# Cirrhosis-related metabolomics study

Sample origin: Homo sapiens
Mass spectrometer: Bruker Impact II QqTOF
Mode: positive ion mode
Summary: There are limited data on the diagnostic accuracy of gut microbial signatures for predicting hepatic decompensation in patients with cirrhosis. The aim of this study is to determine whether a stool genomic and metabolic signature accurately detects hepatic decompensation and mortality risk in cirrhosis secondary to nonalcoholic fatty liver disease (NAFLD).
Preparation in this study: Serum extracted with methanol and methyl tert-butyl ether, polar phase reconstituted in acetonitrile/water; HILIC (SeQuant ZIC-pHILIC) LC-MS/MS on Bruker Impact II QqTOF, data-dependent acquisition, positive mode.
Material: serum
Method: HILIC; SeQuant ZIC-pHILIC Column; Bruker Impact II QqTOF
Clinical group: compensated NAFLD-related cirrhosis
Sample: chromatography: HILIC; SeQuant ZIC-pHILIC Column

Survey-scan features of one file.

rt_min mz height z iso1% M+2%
18.07 785.959 6.4e2 - - -
18.07 912.965 6.0e2 - - -
18.12 352.959 1.5e3 - - -
18.12 744.964 1.4e3 - - -
18.12 666.958 1.1e3 - - -
18.17 860.948 2.0e3 1 33 -
18.17 188.953 1.8e3 - - -
18.17 876.925 1.6e3 - - -
18.17 764.936 1.3e3 - - -
18.17 890.940 1.1e3 - - -
18.17 779.949 8.1e2 - - -
18.17 745.942 4.2e2 - - -
18.22 808.937 1.9e3 1 34 -
18.22 794.928 1.4e3 - - -
18.22 748.961 1.1e3 - - -
18.22 742.913 1.0e3 - - -
18.22 584.953 9.9e2 - - -
18.22 824.910 8.7e2 - - -
18.27 518.924 1.7e3 - - -
18.27 368.934 1.5e3 - - -
18.27 600.928 1.3e3 - - -
18.27 106.950 1.2e3 - - -
18.27 810.894 1.2e3 - - -
18.27 400.921 1.1e3 - - -
18.27 682.931 1.0e3 - - -
18.31 660.904 1.9e3 - - -
18.31 728.893 1.5e3 - - -
18.31 502.948 1.3e3 - - -
18.31 698.903 1.1e3 - - -
18.31 468.908 1.0e3 - - -
18.31 278.954 3.8e2 - - -
18.36 564.888 2.2e3 - - -
18.36 496.900 2.1e3 - - -
18.36 646.890 1.9e3 - - -
18.36 534.900 1.7e3 - - -
18.36 318.918 1.5e3 - - -
18.36 616.904 1.2e3 - - -
18.36 414.897 1.1e3 - - -
18.36 236.914 1.1e3 - - -
18.36 594.876 9.1e2 - - -
18.36 436.919 9.0e2 - - -
18.36 452.894 9.0e2 - - -
18.36 580.902 8.2e2 - - -
18.36 662.865 8.0e2 - - -
18.36 662.904 7.4e2 - - -
18.36 714.877 6.7e2 - - -
18.40 482.885 1.4e3 - - -
18.40 534.895 1.4e3 - - -
18.40 384.908 1.3e3 - - -
18.40 550.873 1.1e3 - - -
18.40 580.861 9.8e2 - - -
18.40 744.868 9.2e2 - - -
18.40 632.885 9.0e2 - - -
18.40 288.888 8.6e2 - - -
18.40 272.914 7.5e2 - - -
18.40 796.878 6.2e2 - - -
18.40 140.937 5.9e2 - - -
18.40 536.894 4.7e2 - - -
18.45 204.927 2.1e3 - - -
18.45 332.894 9.9e2 - - -
18.45 632.875 9.9e2 - - -
18.45 304.902 8.2e2 - - -
18.45 468.868 6.4e2 - - -
18.45 520.880 5.9e2 - - -
18.45 618.860 5.4e2 - - -
18.49 370.892 6.8e2 - - -
18.49 360.958 4.8e2 - - -
18.49 536.858 6.0e2 - - -
18.52 400.884 9.6e2 - - -
18.52 318.877 8.8e2 - - -
18.52 436.924 6.2e2 - - -
18.53 566.848 5.7e2 - - -
18.54 220.902 9.1e2 - - -
18.54 124.923 1.3e3 - - -
18.56 82.027 5.0e2 - - -
18.57 376.931 6.3e2 - - -
18.58 173.985 5.8e2 - - -
18.67 157.017 8.5e2 - - -
18.72 173.984 5.5e2 - - -
18.79 116.070 4.6e2 - - -
18.81 172.989 4.3e2 - - -
18.83 217.036 4.2e2 - - -
18.85 175.028 5.8e2 - - -
18.85 284.971 5.7e2 - - -
18.87 112.895 5.3e2 - - -
18.87 173.984 4.3e2 - - -
18.91 284.971 5.7e2 - - -
18.91 90.976 5.2e2 - - -
18.93 311.197 6.0e2 - - -
18.94 158.995 4.8e2 - - -
18.95 217.037 5.2e2 - - -
18.96 147.112 4.2e2 - - -
18.97 73.064 5.0e2 - - -
19.01 132.103 4.3e2 - - -
19.04 186.995 7.4e2 - - -
19.04 73.065 4.3e2 - - -
19.04 311.200 6.9e2 - - -
19.05 112.895 5.4e2 - - -
19.08 147.112 5.4e2 - - -
19.11 158.996 7.3e2 - - -
